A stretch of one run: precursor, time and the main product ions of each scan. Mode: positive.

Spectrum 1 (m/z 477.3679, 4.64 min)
80.937[7] / 102.084[8] / 115.053[6] / 152.010[6] / 178.901[8] / 187.045[7] / 204.081[5] / 210.122[7] / 211.127[8] / 217.030[9] / 219.208[9] / 223.826[5] / 247.881[5] / 249.875[5] / 250.105[7] / 250.176[100] / 250.722[6] / 251.126[21] / 251.176[13] / 251.245[4] / 251.283[9] / 253.142[12] / 255.049[3] / 266.151[35] / 266.202[7] / 267.147[5] / 268.320[8] / 291.903[6] / 300.114[10] / 319.080[9] / 325.845[7] / 344.852[6] / 349.900[4] / 376.019[7] / 456.194[6] / 457.764[7]

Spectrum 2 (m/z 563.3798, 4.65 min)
237.126[2] / 251.122[2] / 280.969[1] / 301.167[2] / 303.160[1] / 323.106[1] / 331.212[2] / 335.728[2] / 336.118[2] / 337.101[2] / 370.930[2] / 371.199[1] / 378.006[2] / 385.242[2] / 386.841[1] / 389.241[1] / 407.723[1] / 424.847[2] / 427.987[1] / 431.838[2] / 450.875[2] / 454.929[2] / 481.001[2] / 487.325[1] / 493.722[2] / 509.893[2] / 519.969[2] / 524.445[2] / 534.024[1] / 543.508[2] / 547.399[1] / 554.355[2] / 561.685[1] / 563.373[100]

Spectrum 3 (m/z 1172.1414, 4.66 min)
51.070[8] / 61.953[8] / 101.101[7] / 109.946[9] / 146.975[8] / 158.074[10] / 194.125[9] / 246.839[10] / 250.165[24] / 250.272[7] / 251.125[100] / 251.193[13] / 252.133[19] / 253.138[12] / 292.880[9] / 481.814[7] / 492.930[8] / 522.796[9] / 527.768[7] / 590.771[7] / 605.853[12] / 646.803[12] / 687.766[7] / 700.920[9] / 747.280[8] / 785.976[8] / 871.682[10] / 893.965[8] / 932.112[7] / 943.974[21] / 944.074[9] / 944.959[7] / 944.997[7] / 983.587[10] / 1044.837[7] / 1137.858[7]

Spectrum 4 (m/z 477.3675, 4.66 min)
128.041[8] / 132.075[6] / 168.997[5] / 175.847[6] / 183.218[8] / 185.928[7] / 194.908[6] / 201.072[6] / 202.123[5] / 203.098[7] / 225.073[3] / 236.272[5] / 238.778[5] / 249.142[7] / 250.045[5] / 250.178[100] / 251.124[30] / 251.178[15] / 252.130[3] / 252.177[6] / 253.817[4] / 254.029[3] / 266.162[5] / 267.157[4] / 279.014[4] / 300.822[4] / 302.858[5] / 303.007[4] / 305.051[3] / 310.846[4] / 311.875[4] / 331.203[4] / 360.830[5] / 362.806[4] / 391.155[5] / 429.289[5]

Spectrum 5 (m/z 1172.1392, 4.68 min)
59.995[12] / 132.982[18] / 225.046[15] / 249.145[13] / 250.176[41] / 251.125[100] / 251.167[19] / 252.125[32] / 252.186[10] / 257.151[16] / 280.168[14] / 432.197[12] / 445.271[10] / 463.943[13] / 544.817[13] / 558.853[15] / 566.000[17] / 567.777[16] / 608.373[13] / 618.752[12] / 637.839[15] / 648.885[10] / 659.704[13] / 676.775[10] / 678.838[11] / 755.945[12] / 815.964[10] / 831.152[14] / 869.562[15] / 878.541[11] / 884.705[18] / 888.979[10] / 893.876[13] / 943.987[12] / 980.187[11] / 1022.969[11]

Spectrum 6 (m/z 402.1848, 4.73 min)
110.095[36] / 123.110[24] / 150.039[27] / 158.092[25] / 160.118[36] / 176.029[32] / 180.048[23] / 193.032[28] / 197.974[25] / 202.064[25] / 205.049[32] / 212.106[25] / 218.075[24] / 219.058[100] / 226.122[23] / 227.240[32] / 228.087[26] / 229.044[26] / 231.091[31] / 232.172[31] / 239.006[24] / 245.082[27] / 246.077[28] / 247.136[31] / 254.093[27] / 259.118[27] / 283.111[29] / 285.168[25] / 287.064[25] / 291.074[26] / 295.125[24] / 305.083[24] / 313.085[28] / 323.160[24] / 341.239[24] / 402.187[29]

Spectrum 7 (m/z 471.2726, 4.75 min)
51.895[16] / 146.086[6] / 163.109[19] / 187.034[11] / 193.796[20] / 221.282[13] / 223.088[12] / 226.155[12] / 230.945[14] / 245.149[10] / 246.076[14] / 246.911[16] / 247.129[100] / 248.126[17] / 250.177[36] / 251.181[23] / 265.151[17] / 266.773[9] / 289.978[17] / 298.892[19] / 301.164[12] / 314.888[23] / 336.071[27] / 336.177[6] / 352.168[10] / 362.011[9] / 370.145[6] / 384.125[11] / 409.248[8] / 430.338[9] / 430.961[14]

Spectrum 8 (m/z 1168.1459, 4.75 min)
107.971[26] / 130.140[22] / 142.179[19] / 162.076[26] / 190.175[21] / 210.832[19] / 247.129[100] / 247.160[35] / 248.133[19] / 249.155[25] / 250.190[36] / 251.128[26] / 265.137[20] / 266.140[15] / 524.513[14] / 563.810[18] / 591.066[18] / 605.731[15] / 651.931[20] / 702.687[16] / 734.166[20] / 778.944[20] / 802.794[15] / 806.193[26] / 818.571[14] / 820.628[25] / 841.231[16] / 845.653[17] / 895.817[22] / 928.421[27] / 932.325[23] / 943.965[47] / 944.989[36] / 946.037[18] / 1046.614[13] / 1131.583[15]

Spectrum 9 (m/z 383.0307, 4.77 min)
100.997[21] / 125.013[100] / 127.007[20] / 127.011[32] / 128.014[21] / 132.966[15] / 140.103[15] / 140.148[13] / 156.064[7] / 173.006[20] / 187.099[17] / 195.047[22] / 202.115[23] / 206.068[16] / 215.038[18] / 225.118[26] / 238.837[26] / 241.171[17] / 243.132[16] / 250.177[23] / 252.155[26] / 258.910[28] / 280.872[18] / 296.200[24] / 311.155[20] / 320.222[18] / 331.214[17] / 351.205[17] / 381.019[10]

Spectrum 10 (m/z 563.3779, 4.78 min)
183.102[43] / 186.897[4] / 244.126[35] / 277.948[11] / 287.894[37] / 333.173[26] / 352.953[26] / 355.208[22] / 365.819[32] / 371.448[25] / 375.885[29] / 395.201[35] / 402.475[37] / 440.898[37] / 444.848[18] / 450.968[19] / 451.142[21] / 458.229[40] / 467.130[25] / 487.844[33] / 498.483[37] / 519.520[4] / 523.397[23] / 526.037[14] / 545.966[42] / 557.115[18] / 561.362[100] / 563.380[73]

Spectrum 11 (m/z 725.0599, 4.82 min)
136.006[8] / 137.012[44] / 138.014[10] / 140.014[10] / 141.104[9] / 166.913[11] / 206.033[14] / 219.008[9] / 226.080[13] / 234.011[14] / 259.996[44] / 261.007[13] / 261.998[12] / 262.019[8] / 262.132[10] / 277.891[8] / 278.015[13] / 281.122[10] / 331.069[12] / 352.038[8] / 355.013[12] / 373.082[13] / 374.022[100] / 375.028[30] / 376.016[20] / 376.143[9] / 378.207[11] / 378.300[10] / 393.032[9] / 499.368[10] / 505.377[10] / 535.027[9] / 547.926[9] / 551.767[9] / 608.703[9] / 714.928[9]

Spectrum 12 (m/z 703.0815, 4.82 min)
76.110[9] / 102.856[7] / 115.032[100] / 115.077[7] / 116.034[8] / 116.948[6] / 134.118[7] / 137.004[6] / 141.010[51] / 164.015[6] / 184.052[7] / 196.022[7] / 210.028[6] / 236.024[8] / 317.958[12] / 323.250[8] / 351.866[6] / 352.040[70] / 353.040[14] / 354.038[11] / 354.911[6] / 355.031[6] / 374.015[8] / 392.050[6] / 411.962[7] / 467.823[6] / 503.406[8] / 506.550[6] / 518.405[5] / 528.130[6] / 541.942[5] / 563.825[8] / 591.763[6] / 618.015[6]

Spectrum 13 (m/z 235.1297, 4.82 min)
54.016[34] / 69.999[32] / 97.934[30] / 105.066[37] / 106.888[23] / 127.023[30] / 127.090[45] / 135.079[38] / 136.910[30] / 140.917[27] / 141.010[100] / 143.056[35] / 146.057[33] / 146.992[33] / 147.057[28] / 148.114[31] / 149.070[42] / 150.805[35] / 150.962[41] / 152.976[27] / 153.087[36] / 155.066[41] / 160.902[37] / 161.124[28] / 161.919[24] / 162.094[23] / 163.068[40] / 163.972[18] / 170.998[33] / 171.027[40] / 181.976[24] / 182.911[25] / 193.948[20] / 210.971[38] / 216.945[28] / 222.046[38]

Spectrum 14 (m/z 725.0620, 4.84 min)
72.886[12] / 137.013[100] / 139.014[11] / 197.045[12] / 206.039[17] / 217.006[14] / 222.901[14] / 234.016[28] / 255.997[10] / 259.999[32] / 261.007[27] / 267.004[11] / 278.010[36] / 279.011[12] / 288.921[12] / 311.896[16] / 331.178[11] / 357.895[11] / 366.029[11] / 373.065[11] / 374.023[100] / 375.033[25] / 376.016[17] / 377.031[14] / 387.108[11] / 387.174[10] / 446.877[15] / 467.874[11] / 480.949[10] / 489.886[14] / 514.813[14] / 530.974[12] / 539.045[16] / 541.965[13] / 547.996[11] / 635.088[17]

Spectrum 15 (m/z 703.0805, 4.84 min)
49.054[10] / 52.937[10] / 56.063[8] / 91.963[9] / 92.899[8] / 96.942[10] / 101.879[9] / 113.080[8] / 115.030[90] / 116.039[16] / 117.029[16] / 132.120[8] / 141.011[100] / 142.018[9] / 143.006[9] / 152.998[10] / 184.057[15] / 194.029[11] / 195.017[8] / 266.026[9] / 266.994[11] / 272.845[10] / 287.890[7] / 327.713[8] / 341.232[11] / 347.927[7] / 351.131[7] / 352.041[55] / 353.034[12] / 354.076[12] / 374.033[8] / 429.970[9] / 464.835[7] / 504.559[10] / 565.078[8] / 585.779[10]

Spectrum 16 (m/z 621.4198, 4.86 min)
115.036[3] / 140.979[3] / 213.110[2] / 216.096[3] / 223.133[4] / 256.880[2] / 273.170[3] / 287.931[3] / 292.056[3] / 295.184[2] / 300.888[3] / 331.214[3] / 372.892[4] / 374.905[3] / 384.169[2] / 389.241[2] / 405.223[2] / 409.075[2] / 411.962[3] / 416.938[2] / 417.662[3] / 427.712[3] / 451.472[3] / 457.953[3] / 487.308[3] / 498.555[4] / 503.335[3] / 521.382[3] / 531.461[3] / 546.371[3] / 584.080[2] / 597.393[2] / 600.277[2] / 601.179[2] / 619.619[3] / 621.415[100]

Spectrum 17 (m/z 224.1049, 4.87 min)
101.950[33] / 111.011[35] / 121.045[35] / 121.060[8] / 124.990[42] / 126.922[10] / 138.855[31] / 141.992[22] / 149.024[100] / 164.988[36] / 180.081[35] / 181.089[77] / 182.097[31] / 193.954[38] / 210.034[4]

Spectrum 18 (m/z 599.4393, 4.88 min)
88.968[35] / 101.005[42] / 117.090[100] / 206.059[13] / 216.119[33] / 217.071[39] / 222.144[34] / 233.180[54] / 246.073[48] / 270.208[9] / 280.859[26] / 282.924[37] / 311.819[19] / 357.176[48] / 388.876[23] / 390.058[16] / 393.995[24] / 410.142[37] / 451.480[36] / 492.198[36] / 588.939[23]

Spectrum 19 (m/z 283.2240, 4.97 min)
102.963[5] / 139.026[36] / 149.009[39] / 153.020[34] / 156.076[39] / 158.093[16] / 162.997[43] / 165.139[15] / 166.063[42] / 181.085[47] / 183.085[55] / 183.162[66] / 184.103[52] / 197.124[35] / 206.116[37] / 210.132[39] / 212.927[49] / 216.948[45] / 224.130[43] / 226.152[54] / 242.058[100] / 244.932[53] / 253.025[46] / 270.048[58] / 271.053[17] / 283.222[37]

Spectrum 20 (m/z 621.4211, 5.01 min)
172.958[47] / 176.088[33] / 188.991[51] / 217.103[35] / 231.091[34] / 250.187[41] / 271.043[45] / 287.843[34] / 295.136[42] / 315.040[43] / 343.180[38] / 346.125[53] / 373.061[36] / 374.870[37] / 376.765[41] / 379.823[32] / 382.185[41] / 384.176[60] / 389.194[60] / 394.991[56] / 402.188[41] / 417.483[43] / 473.388[42] / 486.307[31] / 515.965[39] / 539.844[33] / 541.441[35] / 546.045[38] / 562.271[33] / 570.917[48] / 571.302[31] / 597.335[38] / 617.723[32] / 619.406[100] / 619.455[32] / 621.416[95]

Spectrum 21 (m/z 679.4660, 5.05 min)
83.882[11] / 121.089[2] / 199.172[8] / 242.887[6] / 277.175[11] / 283.906[9] / 285.138[12] / 289.209[5] / 308.157[10] / 315.100[14] / 319.130[11] / 324.866[8] / 331.207[10] / 348.807[10] / 350.982[13] / 361.160[12] / 374.978[11] / 382.022[13] / 383.841[9] / 423.163[15] / 437.719[8] / 440.183[14] / 484.776[10] / 512.810[8] / 522.201[8] / 527.966[6] / 548.103[12] / 567.233[13] / 601.814[10] / 603.001[10] / 607.923[7] / 609.131[14] / 667.159[7] / 677.341[11] / 679.457[100]

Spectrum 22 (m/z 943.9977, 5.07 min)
182.960[5] / 300.139[38] / 315.101[45] / 318.213[14] / 325.092[35] / 344.796[31] / 391.975[30] / 427.835[39] / 477.768[50] / 532.948[47] / 533.141[23] / 550.771[26] / 562.167[31] / 587.910[19] / 590.451[48] / 629.542[11] / 641.152[33] / 656.212[24] / 678.014[27] / 679.098[42] / 685.091[32] / 685.414[30] / 690.750[37] / 690.939[46] / 704.175[35] / 788.159[26] / 800.658[32] / 818.497[26] / 841.173[38] / 880.118[24] / 922.010[23] / 943.985[100]

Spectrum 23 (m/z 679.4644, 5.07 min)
143.116[5] / 153.099[9] / 197.034[5] / 236.162[4] / 244.116[5] / 287.030[4] / 293.145[7] / 302.904[7] / 315.114[5] / 325.077[5] / 326.000[8] / 334.340[5] / 335.141[5] / 349.923[4] / 355.238[4] / 355.744[5] / 363.087[4] / 385.261[5] / 438.189[5] / 440.200[4] / 442.948[7] / 494.886[5] / 511.850[5] / 515.445[4] / 529.114[5] / 545.018[5] / 562.846[4] / 566.100[4] / 568.983[5] / 590.751[4] / 600.106[4] / 606.789[6] / 634.115[4] / 676.408[5] / 677.273[6] / 679.461[100]

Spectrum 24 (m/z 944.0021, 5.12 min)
132.084[38] / 158.964[18] / 260.947[46] / 285.098[25] / 302.228[21] / 425.204[19] / 463.742[31] / 469.922[29] / 499.088[32] / 501.238[22] / 504.881[24] / 505.180[17] / 542.080[29] / 558.628[31] / 559.767[29] / 571.088[24] / 575.301[39] / 580.099[16] / 599.301[15] / 600.706[33] / 620.853[37] / 632.147[33] / 647.011[31] / 657.442[20] / 661.869[28] / 665.807[21] / 689.762[44] / 736.320[42] / 738.871[31] / 741.937[31] / 772.005[25] / 869.439[18] / 909.656[34] / 920.282[13] / 921.980[32] / 943.994[100]

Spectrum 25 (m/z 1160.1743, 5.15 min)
129.034[8] / 169.078[10] / 177.135[8] / 210.110[8] / 230.024[10] / 235.154[10] / 237.108[11] / 237.142[11] / 239.161[100] / 240.167[10] / 242.155[13] / 258.174[10] / 342.244[8] / 344.139[10] / 431.160[9] / 449.865[11] / 575.630[8] / 624.926[8] / 672.965[10] / 674.024[8] / 683.701[11] / 773.437[9] / 777.167[10] / 822.402[11] / 827.719[11] / 852.706[10] / 862.919[9] / 895.120[15] / 940.804[9] / 943.694[7] / 943.994[14] / 944.972[13] / 945.988[7] / 949.278[9] / 973.755[12] / 991.293[10]

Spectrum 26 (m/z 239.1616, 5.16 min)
95.072[32] / 105.068[36] / 137.029[12] / 146.823[33] / 156.076[33] / 158.959[23] / 168.865[31] / 170.096[14] / 171.104[100] / 175.064[29] / 181.050[25] / 183.086[21] / 184.109[36] / 198.131[32] / 201.030[30] / 203.876[32] / 209.116[34] / 215.107[30] / 221.021[52] / 226.155[31]

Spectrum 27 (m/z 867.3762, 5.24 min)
107.966[4] / 125.068[4] / 248.875[3] / 273.921[3] / 282.987[3] / 292.246[4] / 316.794[4] / 317.156[5] / 389.331[3] / 402.451[4] / 410.948[3] / 420.395[3] / 428.263[5] / 429.813[3] / 431.027[4] / 437.186[4] / 439.027[5] / 449.059[3] / 450.110[3] / 450.858[4] / 453.164[100] / 454.169[28] / 455.162[30] / 456.158[10] / 456.666[4] / 489.168[3] / 501.064[4] / 534.797[4] / 544.781[4] / 551.374[5] / 584.099[3] / 597.986[4] / 600.944[4] / 672.640[4] / 712.986[5] / 725.246[4]

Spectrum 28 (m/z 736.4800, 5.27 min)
122.059[36] / 147.113[48] / 152.978[44] / 160.002[29] / 189.122[35] / 193.098[17] / 206.230[33] / 208.164[18] / 239.132[32] / 240.096[44] / 240.149[42] / 286.036[25] / 286.093[28] / 286.123[45] / 300.701[25] / 303.125[42] / 343.058[29] / 344.290[54] / 405.183[35] / 421.796[18] / 435.817[28] / 437.196[100] / 437.256[18] / 438.188[92] / 439.085[34] / 439.185[38] / 449.941[25] / 468.343[31] / 472.172[16] / 484.824[17] / 508.348[24] / 530.158[26] / 559.955[30] / 638.780[34] / 706.189[32] / 734.133[20]

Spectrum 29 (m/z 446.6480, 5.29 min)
97.115[23] / 105.031[84] / 106.031[39] / 118.891[24] / 121.100[23] / 121.947[26] / 149.043[27] / 149.096[28] / 159.011[51] / 160.004[44] / 160.994[45] / 167.082[39] / 171.115[25] / 177.021[97] / 178.018[100] / 178.995[26] / 182.104[25] / 191.105[27] / 193.045[27] / 193.098[23] / 195.030[29] / 196.028[54] / 210.093[27] / 211.110[34] / 247.080[25] / 253.158[25] / 265.034[24] / 278.046[80] / 279.150[24] / 280.062[27] / 296.059[37] / 297.052[43] / 314.074[60] / 329.163[27] / 360.079[78] / 384.110[28]

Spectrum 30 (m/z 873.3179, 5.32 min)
105.032[14] / 121.100[5] / 135.080[6] / 146.852[4] / 149.094[6] / 171.082[5] / 171.116[6] / 177.045[6] / 177.087[5] / 205.117[5] / 209.135[5] / 211.142[5] / 221.116[4] / 223.109[5] / 237.126[5] / 249.128[7] / 253.156[5] / 263.125[5] / 267.138[5] / 281.146[6] / 308.087[100] / 309.093[15] / 309.142[5] / 345.171[5] / 350.099[4] / 409.155[12] / 425.183[5] / 469.178[11] / 471.175[12] / 503.201[4] / 531.199[43] / 532.200[10] / 547.223[5] / 591.220[39] / 592.224[6] / 609.151[5]

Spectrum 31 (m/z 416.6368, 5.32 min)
118.098[31] / 119.084[100] / 119.134[8] / 120.088[31] / 135.077[59] / 137.141[55] / 139.000[26] / 143.004[32] / 178.020[49] / 189.185[9] / 194.892[31] / 230.042[26] / 240.973[31] / 258.097[26] / 271.912[43] / 279.087[29] / 309.129[29] / 319.148[35] / 325.131[26] / 343.099[29] / 371.138[33] / 373.134[29] / 385.265[32] / 398.190[24] / 400.366[37] / 401.214[34]

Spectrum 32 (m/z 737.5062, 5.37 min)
133.980[13] / 155.033[9] / 175.971[12] / 265.186[9] / 291.155[8] / 313.135[9] / 327.176[8] / 380.261[7] / 380.844[8] / 399.366[6] / 401.904[6] / 437.194[9] / 438.102[14] / 438.201[6] / 448.199[10] / 449.861[5] / 522.914[10] / 539.761[9] / 550.771[6] / 561.124[6] / 564.391[6] / 565.091[6] / 565.162[3] / 567.834[12] / 576.791[7] / 582.205[9] / 582.704[5] / 585.730[6] / 599.515[9] / 603.738[9] / 629.117[9] / 656.013[10] / 724.522[5] / 733.901[6] / 737.497[100]

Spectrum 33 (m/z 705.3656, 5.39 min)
140.995[16] / 177.000[11] / 187.056[12] / 198.821[17] / 240.927[24] / 255.217[12] / 291.091[17] / 291.156[28] / 303.125[13] / 304.127[22] / 327.072[14] / 331.159[18] / 339.136[13] / 351.216[10] / 385.887[16] / 393.099[11] / 403.082[17] / 414.754[10] / 415.058[19] / 418.386[9] / 426.938[20] / 428.997[8] / 437.115[8] / 437.195[100] / 438.184[49] / 439.212[15] / 440.189[13] / 441.140[14] / 443.165[19] / 457.807[9] / 458.736[18] / 491.134[10] / 503.817[15] / 559.235[13] / 642.483[21] / 670.870[10]

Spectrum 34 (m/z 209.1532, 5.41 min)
101.984[17] / 103.050[24] / 105.072[26] / 107.085[35] / 108.095[22] / 109.103[24] / 111.076[27] / 118.072[21] / 131.091[21] / 133.100[27] / 134.061[22] / 135.117[23] / 136.924[18] / 139.115[20] / 150.126[25] / 153.020[16] / 154.999[23] / 156.982[26] / 163.144[17] / 168.101[23] / 178.090[21] / 179.071[16] / 179.107[37] / 193.123[24] / 194.129[31] / 195.095[22] / 195.134[26] / 198.100[10] / 209.149[100]

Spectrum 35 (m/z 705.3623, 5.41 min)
193.001[19] / 250.061[15] / 261.144[19] / 291.149[16] / 294.958[14] / 303.118[16] / 323.196[18] / 328.929[28] / 330.059[16] / 366.273[23] / 367.897[26] / 384.992[17] / 392.866[23] / 423.175[18] / 424.331[23] / 428.853[22] / 437.195[100] / 438.200[24] / 439.187[25] / 441.040[14] / 467.255[14] / 481.945[17] / 494.784[15] / 511.787[16] / 521.168[17] / 532.811[27] / 551.244[16] / 561.355[28] / 582.297[23] / 591.560[19] / 599.906[22] / 612.022[21] / 657.064[18] / 662.463[18] / 702.049[19] / 702.360[19]

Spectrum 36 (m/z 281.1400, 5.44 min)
105.071[39] / 109.084[8] / 112.926[27] / 120.079[21] / 121.964[35] / 133.064[100] / 135.067[32] / 137.055[28] / 147.009[32] / 149.021[30] / 156.091[24] / 186.917[34] / 187.105[23] / 194.095[26] / 198.126[20] / 201.041[28] / 210.122[19] / 211.008[26] / 212.068[22] / 215.087[6] / 219.093[18] / 226.095[25] / 264.111[28] / 264.985[11] / 266.790[17]

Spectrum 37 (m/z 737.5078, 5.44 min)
87.870[58] / 213.104[50] / 249.290[36] / 288.147[57] / 293.180[64] / 296.015[36] / 304.801[36] / 330.845[49] / 345.877[61] / 391.806[54] / 402.995[43] / 429.327[43] / 433.763[21] / 437.189[61] / 437.248[49] / 438.202[32] / 439.190[31] / 439.228[37] / 449.883[35] / 453.156[35] / 464.926[57] / 471.165[50] / 495.825[35] / 504.934[39] / 505.807[36] / 513.779[49] / 521.150[26] / 538.273[46] / 546.767[46] / 559.146[36] / 571.378[33] / 647.128[42] / 657.682[36] / 725.413[37] / 730.213[31] / 735.477[100]

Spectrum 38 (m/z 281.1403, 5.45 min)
105.069[77] / 109.061[15] / 119.080[34] / 133.063[100] / 149.019[61] / 152.037[30] / 153.916[23] / 170.083[44] / 175.112[38] / 193.093[48] / 194.095[57] / 205.166[30] / 206.096[49] / 207.955[36] / 212.149[45] / 215.099[43] / 215.120[17] / 233.944[40]

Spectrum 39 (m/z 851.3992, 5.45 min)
106.121[15] / 107.973[19] / 135.000[14] / 175.041[17] / 215.070[16] / 246.927[20] / 268.809[15] / 268.989[13] / 286.110[16] / 303.133[23] / 320.914[22] / 326.320[19] / 357.007[15] / 368.375[19] / 402.883[21] / 408.745[18] / 412.941[15] / 415.834[13] / 427.782[22] / 434.079[16] / 437.191[100] / 438.193[51] / 439.211[14] / 512.017[15] / 543.957[21] / 577.987[23] / 586.970[19] / 616.299[14] / 643.730[17] / 676.073[16] / 680.858[16] / 695.945[15] / 700.683[16] / 808.005[42] / 809.012[26] / 809.973[16]

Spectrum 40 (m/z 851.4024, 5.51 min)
159.092[6] / 160.900[7] / 166.199[6] / 191.239[6] / 196.027[6] / 245.933[6] / 260.035[6] / 275.095[6] / 278.891[7] / 281.039[6] / 303.117[7] / 304.131[6] / 317.167[6] / 323.093[6] / 325.200[6] / 331.221[8] / 343.910[8] / 360.101[7] / 392.673[6] / 405.340[6] / 435.179[6] / 435.664[6] / 437.190[100] / 438.191[37] / 438.261[8] / 439.203[11] / 517.821[6] / 541.919[6] / 565.116[6] / 630.023[6] / 696.759[7] / 758.088[6] / 808.002[14] / 808.982[6] / 809.024[7] / 839.507[6]

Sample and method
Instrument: maXis
Extract: methanol
Dose: 10 µM
Run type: standard
Data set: NIH Pharmacologically Active Library
MassIVE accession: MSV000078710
